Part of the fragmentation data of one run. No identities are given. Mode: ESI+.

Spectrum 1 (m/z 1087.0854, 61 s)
```
120.0777 8
152.0988 8
166.0834 12
175.1182 10
269.1272 9
290.0864 10
830.1132 9
922.0087 100
923.0074 19
923.0186 11
```

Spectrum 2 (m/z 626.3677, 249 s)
```
173.1275 24
205.1154 22
213.0511 20
228.1747 20
229.1550 100
233.1425 29
326.2037 28
388.1098 23
522.2181 25
560.2679 20
```

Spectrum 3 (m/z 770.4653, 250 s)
```
227.1718 40
229.1535 61
316.1516 41
330.2027 72
411.2253 41
441.2640 51
514.3265 31
524.3073 29
542.3164 100
770.4675 36
```

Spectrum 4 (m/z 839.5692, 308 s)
```
86.0929 14
310.1302 12
375.1983 12
431.2748 100
432.2751 23
473.2421 12
568.3195 12
610.2657 12
642.8441 12
759.3869 14
```

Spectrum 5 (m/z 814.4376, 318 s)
```
173.1274 3
319.2459 2
337.2502 6
353.2486 3
355.2626 47
356.2666 5
373.2739 100
374.2754 18
391.2838 80
392.2864 18
```

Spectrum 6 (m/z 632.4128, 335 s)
```
328.1794 9
337.2508 10
354.0168 10
355.2621 100
356.2650 25
373.2759 55
374.2779 17
410.2616 10
431.2766 21
465.2549 20
```

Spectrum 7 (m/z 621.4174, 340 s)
```
110.0697 13
158.1221 12
209.1208 13
229.1880 15
301.9445 13
358.9071 13
438.6968 14
458.8113 13
462.1299 15
621.4171 100
```

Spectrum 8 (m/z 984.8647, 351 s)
```
215.1423 100
287.1663 17
340.0677 15
625.3697 16
660.9166 16
754.4755 16
852.9421 17
922.9941 23
925.0033 16
967.4736 22
```

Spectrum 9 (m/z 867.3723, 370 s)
```
159.0910 3
203.1004 4
327.1721 3
384.0796 4
437.1905 6
437.2729 4
453.1659 100
454.1742 24
454.2311 3
455.1683 20
```

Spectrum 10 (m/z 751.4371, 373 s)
```
104.1044 8
274.3212 7
337.2322 8
368.2199 7
392.6863 8
437.1934 100
438.1952 53
439.2032 19
590.2894 8
682.3996 7
```

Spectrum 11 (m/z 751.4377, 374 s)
```
189.1218 11
332.2543 11
368.2161 14
437.1942 100
438.1941 46
438.2553 11
439.6970 10
542.1201 10
639.3569 10
690.1901 11
```

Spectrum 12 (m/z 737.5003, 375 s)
```
87.1030 9
119.0834 9
131.0057 9
159.0935 10
184.0658 10
186.0914 11
395.1836 10
437.1991 16
673.1411 10
737.5030 100
```

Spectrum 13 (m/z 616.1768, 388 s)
```
224.7678 3
237.0211 4
337.2623 4
398.4583 3
557.1647 42
557.2592 4
558.1689 16
559.1688 4
614.1906 6
616.1774 100
```

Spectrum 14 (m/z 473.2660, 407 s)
```
113.9405 11
120.9693 10
133.9548 11
164.0049 11
195.0042 11
219.7476 10
313.2739 29
314.2713 14
415.2189 32
433.2329 100
```

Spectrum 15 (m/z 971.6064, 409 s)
```
104.1077 3
184.0739 5
414.0429 5
459.2477 4
478.3329 7
496.3406 100
497.3437 19
518.3229 52
518.3709 6
519.3228 21
```

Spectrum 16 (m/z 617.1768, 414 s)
```
104.1249 24
254.0279 24
262.1454 24
459.2466 33
475.2045 25
518.3199 28
557.1656 65
558.1656 33
573.4058 23
617.1740 100
```

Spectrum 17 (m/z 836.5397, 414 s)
```
104.1094 14
177.1204 10
340.2729 9
458.2107 10
459.2469 34
460.2552 12
496.3330 10
518.3235 100
519.3239 39
544.3544 14
```

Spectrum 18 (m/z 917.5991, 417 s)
```
339.2880 43
340.2932 11
419.2556 8
438.2974 40
439.3026 8
462.2994 20
463.2980 6
480.3093 100
481.3110 33
482.3573 7
```

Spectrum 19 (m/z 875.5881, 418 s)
```
104.1072 6
266.2855 7
284.2895 7
420.2851 10
438.2986 100
439.3009 22
440.2993 5
522.3525 13
544.3420 8
545.3392 9
```

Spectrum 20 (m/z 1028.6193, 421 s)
```
104.1060 16
184.0706 8
485.2687 7
510.3508 14
522.3550 33
523.3646 12
524.3507 5
544.3369 100
545.3378 39
546.3408 11
```

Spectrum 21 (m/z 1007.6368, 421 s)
```
104.1063 8
184.0729 6
482.3526 8
496.3340 5
504.3419 6
522.3553 100
522.4137 8
523.3565 42
524.3544 16
1004.7039 4
```

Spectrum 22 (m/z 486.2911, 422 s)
```
95.0841 5
97.1003 5
98.9842 13
109.1001 12
155.0090 11
173.0211 16
313.2737 100
314.2777 31
315.2769 7
445.2696 6
```

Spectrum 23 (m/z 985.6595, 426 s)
```
104.1061 12
184.0755 12
510.3546 9
518.3143 11
519.3224 7
520.3759 7
522.3542 100
523.3594 37
524.3625 14
544.3202 7
```

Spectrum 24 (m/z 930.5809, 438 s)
```
198.0606 3
216.0720 4
341.3065 100
342.3085 29
343.2537 3
343.3052 5
482.3222 39
483.3280 7
537.3539 5
558.8112 4
```

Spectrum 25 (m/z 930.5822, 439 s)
```
184.0739 11
272.0441 8
303.6776 7
341.3044 100
342.3096 28
457.9474 7
482.3246 40
483.3256 15
484.3215 12
484.3687 7
```

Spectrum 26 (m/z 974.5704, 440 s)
```
184.0745 40
341.3033 64
354.3010 15
421.2717 33
508.3044 27
524.3701 93
524.4305 14
525.3730 40
526.3118 100
527.3159 29
```

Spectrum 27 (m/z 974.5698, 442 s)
```
106.0465 33
184.0762 28
185.0766 18
341.3046 65
421.2722 28
508.3023 37
509.3036 18
524.3701 100
525.3715 26
526.3140 82
```

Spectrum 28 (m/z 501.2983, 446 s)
```
120.9652 4
195.0015 6
341.3038 16
342.3060 5
443.2556 12
461.2630 100
461.3168 6
461.3285 8
462.2669 14
477.2281 5
```

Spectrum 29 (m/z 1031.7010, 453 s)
```
104.1060 23
487.2639 17
524.0372 16
524.3716 100
524.4391 16
525.3769 24
526.3930 16
546.3533 59
547.3588 23
550.3799 17
```

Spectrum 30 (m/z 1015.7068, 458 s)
```
491.3580 7
546.3517 26
547.3534 18
548.3425 6
549.2992 10
550.3860 100
551.3863 26
551.5041 8
552.3942 14
572.3740 13
```

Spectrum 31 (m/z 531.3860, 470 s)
```
115.9652 11
170.8854 10
181.1058 11
195.0000 15
299.1325 11
325.9147 10
341.3028 20
341.3962 11
471.3156 12
531.3843 100
```

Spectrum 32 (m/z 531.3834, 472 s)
```
105.0684 16
124.0740 16
164.9263 14
322.8787 15
341.2951 14
374.8366 15
381.2913 17
443.2510 13
488.3580 14
531.3873 100
```

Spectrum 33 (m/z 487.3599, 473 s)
```
188.0352 12
190.0906 10
221.1939 15
239.1620 9
315.1883 12
318.3122 11
321.2436 13
393.8528 9
485.2966 12
487.3597 100
```

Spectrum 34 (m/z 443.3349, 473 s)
```
136.0764 11
165.0613 12
176.1537 11
177.1656 10
182.0781 12
268.9057 12
292.1363 12
313.1096 10
357.2333 9
443.3339 100
```

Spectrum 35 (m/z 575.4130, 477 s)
```
146.9797 11
237.0821 16
321.2268 11
321.2731 13
322.3108 12
387.3351 13
478.7586 15
483.7823 13
569.8558 13
575.4108 100
```

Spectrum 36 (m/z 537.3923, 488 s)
```
125.0367 11
140.0668 14
180.0772 12
184.0824 11
185.0811 11
245.2344 12
350.4166 12
457.3460 13
488.3400 11
537.3936 100
```

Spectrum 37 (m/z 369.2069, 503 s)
```
77.0374 17
86.0985 13
109.1065 12
110.1239 12
140.9907 13
163.1481 12
169.1126 12
324.3267 100
325.3302 49
369.2054 15
```

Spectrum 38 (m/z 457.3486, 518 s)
```
95.0866 11
113.0045 11
134.9783 17
139.1111 12
337.1636 11
352.1904 13
365.3125 15
455.2220 18
455.3138 12
457.3477 100
```

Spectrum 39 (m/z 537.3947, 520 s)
```
104.1073 12
184.0778 12
251.0488 11
307.1083 18
363.1700 22
441.2145 10
497.2791 35
498.2831 24
535.2349 9
537.3943 100
```

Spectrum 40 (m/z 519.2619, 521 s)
```
173.0855 6
179.1076 7
184.0732 6
251.0434 7
307.1096 7
353.2542 6
459.2492 13
480.9751 6
516.3831 6
519.2601 100
```

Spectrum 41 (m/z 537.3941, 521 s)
```
104.1061 11
251.0474 13
282.2798 10
307.1098 19
311.3183 11
363.1760 18
441.2133 16
497.2801 53
517.8852 9
537.3925 100
```

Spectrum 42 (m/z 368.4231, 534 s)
```
86.0994 12
109.1020 11
133.1003 12
183.1903 14
240.1836 10
243.2060 11
324.3260 39
325.3286 36
350.3127 10
368.4238 100
```

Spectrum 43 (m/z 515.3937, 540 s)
```
91.0538 11
135.0775 12
143.0182 14
208.1071 12
227.1370 14
343.1354 11
377.3651 11
383.7947 12
479.1978 11
515.3884 100
```

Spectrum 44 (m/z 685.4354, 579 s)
```
152.0498 5
184.0749 19
227.1269 6
264.2740 5
397.3195 7
411.1719 5
608.3987 6
629.3130 5
683.4329 8
685.4337 100
```

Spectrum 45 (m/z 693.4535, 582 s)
```
184.0724 25
211.0917 9
301.3126 6
437.2105 15
505.3498 20
506.3589 5
691.3624 5
691.4460 15
691.4969 6
693.4549 100
```

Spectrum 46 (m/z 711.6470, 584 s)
```
127.0049 7
366.3172 8
367.3174 100
368.3206 47
495.2632 16
551.3156 11
607.3928 11
608.3923 28
609.3993 8
663.4495 19
```

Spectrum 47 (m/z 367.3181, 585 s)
```
94.0735 24
95.0885 23
111.1127 23
166.1424 22
186.0965 23
286.1263 22
324.3254 100
325.3304 58
327.3765 24
367.3196 61
```

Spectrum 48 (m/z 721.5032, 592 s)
```
117.0948 20
184.0736 54
495.2693 20
551.3265 36
552.3337 15
607.3871 33
608.3930 22
663.4532 26
664.4571 20
685.4335 100
```

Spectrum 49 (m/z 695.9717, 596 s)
```
87.0429 66
200.1221 77
203.1301 100
204.1317 53
229.1413 79
261.1736 90
664.4617 56
693.4464 47
693.5248 45
695.9759 71
```

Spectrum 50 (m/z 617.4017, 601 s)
```
177.1178 16
190.8998 22
230.9819 14
248.8523 15
286.2153 16
426.0198 14
437.3442 15
586.3954 15
615.4393 16
617.3982 100
```

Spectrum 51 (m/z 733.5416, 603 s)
```
63.9212 18
107.0437 11
164.9328 13
184.0735 19
184.8918 20
282.2760 12
313.1973 11
607.3914 14
731.4840 19
733.5406 100
```

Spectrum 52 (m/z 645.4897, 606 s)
```
87.0454 11
141.9789 11
221.1465 9
233.1775 17
264.2717 12
337.1597 9
376.9020 9
449.3103 10
564.0908 12
645.4916 100
```

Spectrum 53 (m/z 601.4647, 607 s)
```
134.0675 9
171.1269 10
203.0284 10
205.1013 8
313.2761 8
326.7762 8
329.7763 9
433.3626 8
435.3658 9
601.4649 100
```

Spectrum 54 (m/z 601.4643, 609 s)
```
82.9424 13
133.0965 15
134.0237 15
185.1351 16
187.1039 16
297.1689 11
320.8099 11
326.2877 11
399.2239 14
601.4589 100
```

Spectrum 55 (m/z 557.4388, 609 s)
```
93.0698 9
195.1750 12
201.0843 10
262.9410 9
295.1608 10
303.1302 11
440.1798 9
517.7443 10
555.3480 17
557.4387 100
```

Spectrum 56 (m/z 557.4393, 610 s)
```
87.0454 14
126.0881 12
156.0856 13
181.0844 11
207.0963 10
274.9469 12
356.1745 14
554.3886 11
555.3423 12
557.4401 100
```

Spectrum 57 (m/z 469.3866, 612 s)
```
97.0995 9
109.1041 9
112.9982 10
135.0452 9
174.1017 10
189.0122 9
213.2400 9
341.2014 10
405.3894 10
469.3861 100
```

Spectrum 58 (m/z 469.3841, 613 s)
```
112.9939 6
171.1165 9
175.0681 8
208.9424 7
209.0803 7
288.1608 7
291.3550 7
303.1405 9
410.8896 8
469.3862 100
```

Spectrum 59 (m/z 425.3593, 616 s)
```
82.0775 15
111.1212 13
121.1027 12
174.9868 11
204.9278 9
234.9566 13
324.3232 10
406.3694 9
423.2756 10
425.3607 100
```

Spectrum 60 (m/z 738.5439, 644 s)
```
285.9686 19
300.1166 19
443.8789 15
458.3474 14
566.4589 15
569.2394 15
735.4623 27
736.4504 21
736.4917 19
738.5476 100
```

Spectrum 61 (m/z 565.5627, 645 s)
```
108.0910 18
162.9956 22
164.9198 16
282.2761 100
283.2774 34
299.3035 31
309.3258 41
310.3106 61
310.3445 25
311.3104 26
```

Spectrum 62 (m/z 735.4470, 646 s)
```
87.0416 24
169.1537 24
181.9464 21
200.1251 32
215.0898 21
317.8826 21
371.1734 26
442.7774 23
732.9163 26
735.4507 100
```

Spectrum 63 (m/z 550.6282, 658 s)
```
138.8274 13
142.9394 36
283.1651 13
420.8089 15
509.3972 18
511.3237 13
517.3421 13
535.4658 13
547.4689 14
550.6280 100
```

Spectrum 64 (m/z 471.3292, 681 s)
```
176.0638 12
182.8892 13
291.8002 14
357.2823 17
371.1474 12
385.1829 14
410.3868 12
416.2831 17
425.3170 13
471.3356 100
```

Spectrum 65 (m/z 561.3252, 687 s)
```
176.0736 16
421.3936 15
457.2725 23
512.7468 14
515.3223 28
516.3134 16
559.3850 56
559.4653 27
559.5162 100
561.3302 38
```

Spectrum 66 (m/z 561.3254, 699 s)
```
282.2663 21
356.1748 20
366.7870 24
395.7133 19
396.1484 22
558.4808 21
559.3766 58
559.4667 19
559.5177 100
561.3203 55
```

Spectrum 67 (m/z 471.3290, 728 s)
```
135.0031 11
181.0812 12
218.9140 12
248.8770 10
334.0238 10
369.2187 10
427.2674 14
454.4774 12
469.3854 14
471.3264 100
```

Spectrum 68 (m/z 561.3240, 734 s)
```
90.9782 17
175.0344 18
216.9224 19
330.8430 25
478.1379 19
515.3362 19
559.3786 58
559.4552 21
559.5181 100
561.3204 97
```

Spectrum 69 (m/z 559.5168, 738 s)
```
216.9631 28
254.8210 28
254.9806 30
309.0113 30
335.1337 25
376.9719 26
422.2378 26
457.2682 34
516.3258 56
559.5186 100
```

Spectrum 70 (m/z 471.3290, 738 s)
```
98.1070 19
107.9672 15
134.0193 16
184.8964 13
190.9989 15
216.9221 13
320.8033 14
326.8414 14
406.9830 17
471.3301 100
```

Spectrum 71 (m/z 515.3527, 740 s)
```
182.9859 12
226.8527 16
242.8558 14
283.2589 13
298.2153 18
347.0352 13
471.4192 13
513.3232 14
513.4182 18
515.3521 100
```

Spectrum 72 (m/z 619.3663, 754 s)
```
80.9505 15
163.1150 20
216.9186 15
217.8832 19
291.8779 16
310.9813 15
342.9145 16
345.2338 15
444.9220 15
619.3636 100
```

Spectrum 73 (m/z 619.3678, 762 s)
```
115.8411 14
226.9487 20
311.8798 15
431.1315 14
452.3243 14
495.2439 16
560.4963 22
617.3706 15
617.5804 25
619.3651 100
```

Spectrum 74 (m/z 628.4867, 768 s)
```
193.1917 11
226.0269 14
399.3511 12
560.4269 11
560.5013 100
560.5573 17
561.5063 41
562.5083 23
562.5525 17
586.5417 11
```

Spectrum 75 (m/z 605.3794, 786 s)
```
190.9575 13
289.0795 10
368.7307 11
369.1965 10
537.3937 100
537.5147 9
538.3942 51
539.4001 16
563.3450 10
603.4034 37
```

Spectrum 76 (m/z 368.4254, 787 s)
```
105.0522 4
121.0635 4
133.0867 3
170.1951 4
188.8568 4
193.0623 4
284.8976 3
324.3277 28
325.3292 10
368.4264 100
```

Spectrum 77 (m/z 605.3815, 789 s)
```
142.9401 11
200.9569 15
243.2435 13
253.0378 12
537.3912 100
537.4683 13
538.3979 41
539.4047 18
603.4064 36
605.3864 20
```

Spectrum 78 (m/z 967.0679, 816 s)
```
203.8791 12
246.8964 11
289.9395 12
327.8769 10
443.9415 12
762.4795 12
806.8767 15
897.8489 15
922.0048 100
923.0013 39
```

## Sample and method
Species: Mus musculus
Instrument: maXis
Preparation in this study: Frozen duodenum extracted with methanol-water (7:3); reverse-phase C18 LC-MS on a Bruker maXis impact HD, electrospray positive mode.
Extract: methanol-water (7:3)
Material: duodenum tissue
Genotype: specific pathogen free
Method: C18 reverse phase, ESI positive, maXis impact HD
Title: GF vs. SPF Mouse Duodenum
Tags: duodenum, bile acid, mice
